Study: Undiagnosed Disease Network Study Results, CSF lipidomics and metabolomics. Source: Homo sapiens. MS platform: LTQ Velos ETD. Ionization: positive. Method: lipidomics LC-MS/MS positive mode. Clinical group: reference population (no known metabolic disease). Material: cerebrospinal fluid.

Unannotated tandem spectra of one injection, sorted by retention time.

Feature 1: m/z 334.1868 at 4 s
productMz = { 99.1110, 101.0639, 109.1288, 111.0727, 113.0916, 115.0618, 123.1294, 137.0612, 149.0175, 155.0923, 157.0471, 167.1015, 169.0569, 171.1584, 204.1560, 299.2011, 316.2806, 317.1334 };
relInt = { 22, 46, 19, 12, 27, 34, 10, 9, 14, 13, 25, 14, 24, 29, 16, 25, 29, 100 };

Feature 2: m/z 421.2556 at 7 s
productMz = { 102.9916, 115.0747, 123.0793, 151.0269, 154.1408, 164.9194, 195.9097, 220.8962, 301.0711, 333.1721, 359.2702, 361.1897, 363.1918, 373.9066, 394.2133, 403.3019, 404.8250 };
relInt = { 50, 51, 83, 56, 56, 57, 62, 65, 76, 100, 52, 68, 60, 54, 56, 65, 62 };

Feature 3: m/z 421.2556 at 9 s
productMz = { 205.0984, 267.1122, 301.2740, 307.1180, 309.1594, 321.2911, 323.1832, 333.2513, 339.1264, 358.7214, 361.1726, 363.1823, 375.3097, 377.1119, 385.1908, 386.3275, 403.2229, 404.1859 };
relInt = { 7, 6, 10, 6, 6, 7, 6, 17, 9, 6, 31, 11, 6, 15, 8, 8, 100, 29 };

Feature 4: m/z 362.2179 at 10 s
productMz = { 97.0916, 99.0906, 101.1245, 111.0398, 113.0809, 114.9621, 157.0924, 185.1445, 285.1620, 299.0075, 302.1449, 303.1602, 305.1591, 319.0810, 327.1873, 345.0561 };
relInt = { 7, 11, 7, 5, 9, 5, 10, 4, 5, 6, 7, 6, 5, 5, 12, 100 };

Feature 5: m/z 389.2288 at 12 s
productMz = { 163.0728, 255.1770, 257.1950, 269.1475, 304.1154, 305.0977, 327.2366, 329.0835, 331.2675, 333.1102, 343.2589, 345.0526, 347.1616, 353.3613, 354.2937, 361.1996, 371.2244, 372.1715 };
relInt = { 8, 7, 8, 9, 8, 10, 10, 21, 22, 7, 13, 20, 8, 10, 16, 8, 82, 100 };

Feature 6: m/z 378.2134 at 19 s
productMz = { 97.0650, 99.0441, 113.0602, 115.0756, 123.0818, 211.1093, 335.3492, 354.9160, 360.1154, 360.1941 };
relInt = { 75, 100, 77, 41, 49, 29, 36, 39, 56, 30 };

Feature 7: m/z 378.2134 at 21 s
productMz = { 97.1112, 99.0909, 101.1282, 111.1143, 113.0857, 115.1054, 141.1436, 157.0412, 248.0789, 301.0089, 318.2344, 320.2028, 322.3044, 342.2807, 343.2634, 350.2225, 360.2396, 361.1675 };
relInt = { 29, 17, 11, 13, 15, 23, 11, 18, 12, 9, 18, 9, 13, 10, 20, 11, 100, 93 };

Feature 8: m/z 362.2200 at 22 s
productMz = { 97.0336, 99.0249, 101.0312, 113.0238, 115.0788, 157.0793, 169.0791, 181.1924, 277.1455, 302.2469, 303.1905, 327.2386, 344.1870, 345.1239 };
relInt = { 6, 10, 5, 9, 5, 9, 4, 6, 5, 7, 4, 15, 22, 100 };

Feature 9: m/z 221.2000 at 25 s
productMz = { 113.0271, 127.1534, 163.1414, 165.1140, 179.1987, 180.1042, 193.2317, 203.1449 };
relInt = { 5, 6, 14, 5, 12, 5, 10, 100 };

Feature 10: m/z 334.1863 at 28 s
productMz = { 97.1195, 99.0537, 101.0253, 109.1149, 111.1012, 113.0817, 115.1215, 123.1569, 141.1491, 149.1147, 157.1211, 167.1002, 169.0871, 171.0653, 257.0307, 299.2274, 316.3941, 317.1738 };
relInt = { 40, 27, 38, 19, 15, 24, 26, 19, 13, 20, 17, 22, 25, 40, 12, 15, 30, 100 };

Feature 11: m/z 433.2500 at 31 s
productMz = { 141.1708, 211.1498, 275.1948, 289.2129, 313.1250, 320.9292, 322.9371, 329.2034, 345.2615, 371.2331, 373.1200, 375.1662, 387.2897, 389.2659, 397.2847, 398.2584, 415.2552, 416.2210 };
relInt = { 12, 16, 18, 13, 14, 39, 24, 19, 15, 15, 28, 23, 10, 16, 17, 19, 100, 91 };

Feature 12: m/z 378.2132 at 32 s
productMz = { 90.0489, 97.0648, 99.0438, 101.0600, 101.1317, 113.0593, 115.0758, 135.9452, 138.9941, 163.1200, 215.8835, 354.9234, 360.1917, 360.2720, 375.2108 };
relInt = { 27, 52, 100, 54, 29, 44, 46, 26, 34, 27, 25, 58, 37, 26, 27 };

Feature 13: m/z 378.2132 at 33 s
productMz = { 96.9906, 99.0342, 101.0766, 111.1120, 115.0555, 141.1460, 157.0746, 158.9646, 248.1989, 293.0435, 315.1982, 318.1929, 320.2110, 321.0413, 342.8201, 360.2188, 361.1230, 363.1907 };
relInt = { 34, 42, 19, 29, 12, 22, 38, 11, 11, 16, 16, 11, 12, 12, 60, 83, 100, 12 };

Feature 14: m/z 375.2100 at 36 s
productMz = { 253.2664, 255.2097, 263.1471, 271.2096, 287.2162, 291.0515, 313.1490, 315.1279, 317.1646, 319.1512, 329.1364, 331.1543, 333.3260, 339.1108, 340.2265, 347.0984, 357.2009, 358.2924 };
relInt = { 9, 21, 16, 8, 9, 16, 9, 39, 25, 45, 23, 18, 9, 8, 10, 9, 100, 89 };

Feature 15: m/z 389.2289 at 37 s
productMz = { 233.2130, 241.2708, 269.0168, 289.1181, 291.2852, 301.1725, 303.9409, 327.2478, 329.0770, 329.9326, 331.1955, 332.9789, 343.2841, 345.0467, 352.8411, 354.2401, 371.1848, 372.2260 };
relInt = { 6, 10, 8, 6, 8, 13, 10, 9, 23, 8, 11, 19, 11, 19, 6, 14, 93, 100 };

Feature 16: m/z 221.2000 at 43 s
productMz = { 125.0460, 149.1359, 159.1834, 161.1899, 163.2003, 175.2220, 185.0553, 193.1040, 203.1387, 204.1307 };
relInt = { 6, 5, 6, 28, 15, 28, 7, 10, 100, 8 };

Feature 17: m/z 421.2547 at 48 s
productMz = { 227.1516, 291.0702, 307.2103, 317.3243, 321.2117, 323.1107, 333.2766, 347.1227, 349.1908, 359.1867, 361.2602, 363.2096, 375.1841, 377.2644, 385.2657, 393.1660, 403.1976, 404.1514 };
relInt = { 5, 9, 7, 6, 5, 6, 8, 10, 4, 10, 30, 17, 13, 15, 15, 8, 100, 25 };

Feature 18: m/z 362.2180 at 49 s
productMz = { 97.1149, 99.0741, 101.1339, 113.1287, 115.1399, 123.0736, 127.0518, 157.1706, 285.0548, 299.1008, 302.2049, 302.9400, 317.2512, 319.1889, 327.2041, 344.0677, 345.1324, 362.2147 };
relInt = { 9, 12, 5, 7, 5, 8, 4, 16, 11, 6, 7, 5, 8, 4, 23, 25, 100, 30 };

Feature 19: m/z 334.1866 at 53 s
productMz = { 97.0846, 101.0406, 111.1372, 113.0501, 115.1493, 123.0953, 125.0173, 131.1523, 141.1331, 149.0495, 155.1358, 157.1318, 167.0816, 169.0790, 171.0699, 299.0078, 316.2970, 317.1441 };
relInt = { 39, 41, 12, 32, 30, 18, 11, 15, 13, 26, 11, 18, 21, 33, 43, 33, 36, 100 };

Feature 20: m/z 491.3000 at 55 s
productMz = { 333.1806, 359.2693, 361.2392, 377.3169, 391.1776, 393.0631, 403.2391, 406.8441, 417.2617, 431.0963, 432.2152, 433.1951, 445.2155, 447.2692, 455.2951, 456.3324, 473.2653, 474.2739 };
relInt = { 14, 15, 14, 12, 12, 14, 31, 10, 11, 36, 13, 40, 15, 13, 17, 23, 100, 67 };

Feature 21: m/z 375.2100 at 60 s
productMz = { 167.1733, 191.1424, 197.1227, 213.1020, 276.9447, 287.2201, 289.9814, 293.1676, 298.1675, 311.2939, 315.1682, 317.2064, 319.0830, 329.3161, 331.3002, 340.2473, 357.2518, 358.2650 };
relInt = { 6, 11, 6, 6, 11, 10, 6, 6, 8, 12, 20, 16, 27, 6, 10, 12, 100, 40 };

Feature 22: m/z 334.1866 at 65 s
productMz = { 97.0805, 99.1061, 101.0652, 109.0976, 111.1011, 113.0444, 123.1578, 131.0807, 141.1036, 149.0194, 157.0081, 167.1104, 169.1844, 171.0831, 257.1745, 299.0898, 316.2510, 317.1643 };
relInt = { 42, 26, 42, 22, 15, 31, 13, 10, 11, 28, 15, 27, 28, 49, 14, 20, 31, 100 };

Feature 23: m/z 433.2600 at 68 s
productMz = { 141.1683, 208.9203, 211.0617, 289.1373, 303.1278, 319.0143, 320.9561, 322.9119, 345.2105, 356.1496, 370.2206, 373.3319, 375.0866, 387.2959, 389.2523, 398.2539, 415.2300, 416.3266 };
relInt = { 24, 10, 9, 13, 10, 11, 30, 24, 15, 10, 9, 25, 26, 13, 19, 24, 100, 87 };

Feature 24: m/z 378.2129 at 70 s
productMz = { 99.1289, 111.1144, 123.0783, 132.1537, 141.1403, 142.1651, 248.2375, 290.0974, 291.1793, 293.1413, 315.1605, 318.1709, 334.1643, 337.1174, 342.3087, 343.1616, 360.2415, 361.3014 };
relInt = { 36, 15, 23, 9, 14, 17, 12, 14, 12, 23, 18, 25, 11, 10, 16, 27, 90, 100 };

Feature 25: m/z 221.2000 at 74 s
productMz = { 111.1380, 123.1082, 125.1402, 133.1178, 135.1722, 147.1850, 161.1968, 163.1347, 165.1924, 175.2054, 179.1686, 193.1796, 203.1122 };
relInt = { 7, 5, 11, 4, 7, 5, 21, 20, 11, 22, 13, 12, 100 };

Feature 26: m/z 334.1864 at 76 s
productMz = { 97.1356, 99.1041, 113.0245, 115.0541, 131.1482, 141.1852, 149.0490, 155.1732, 157.0733, 167.1588, 169.1840, 171.1203, 204.2052, 257.3109, 271.1245, 299.1582, 316.3111, 317.2626 };
relInt = { 41, 25, 25, 34, 13, 8, 22, 12, 21, 20, 22, 44, 15, 8, 10, 16, 43, 100 };

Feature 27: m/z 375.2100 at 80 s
productMz = { 247.1180, 271.2277, 287.1978, 290.1033, 297.1816, 301.2017, 315.1303, 316.2668, 317.3000, 318.2203, 319.2476, 329.3738, 331.0316, 339.4135, 340.1104, 347.2089, 357.1618, 358.2703 };
relInt = { 5, 7, 6, 6, 7, 7, 14, 6, 15, 7, 19, 9, 15, 9, 15, 8, 100, 48 };

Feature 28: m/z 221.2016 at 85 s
productMz = { 121.0355, 125.1506, 134.9769, 136.9621, 161.1366, 163.1508, 165.1759, 175.0886, 179.1466, 185.1748, 193.2050, 203.0747, 204.0651 };
relInt = { 5, 10, 6, 12, 23, 17, 6, 36, 20, 6, 16, 100, 5 };

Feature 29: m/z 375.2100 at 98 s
productMz = { 255.1133, 259.2870, 269.1860, 271.1215, 287.1490, 301.2863, 312.2268, 315.0806, 317.1863, 319.0401, 319.9385, 329.3535, 331.2309, 333.3211, 339.2728, 340.2691, 357.1697, 358.1842 };
relInt = { 8, 8, 7, 12, 24, 7, 14, 39, 22, 31, 7, 16, 15, 8, 26, 21, 100, 78 };

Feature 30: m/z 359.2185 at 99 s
productMz = { 191.1846, 197.0403, 211.2209, 213.0059, 255.1436, 261.1774, 271.1656, 285.0828, 295.1972, 299.1253, 300.9975, 313.1526, 314.9066, 317.0634, 323.1842, 324.2057, 341.2673, 342.2563 };
relInt = { 14, 15, 22, 12, 34, 12, 49, 22, 14, 40, 25, 15, 21, 12, 32, 17, 100, 93 };
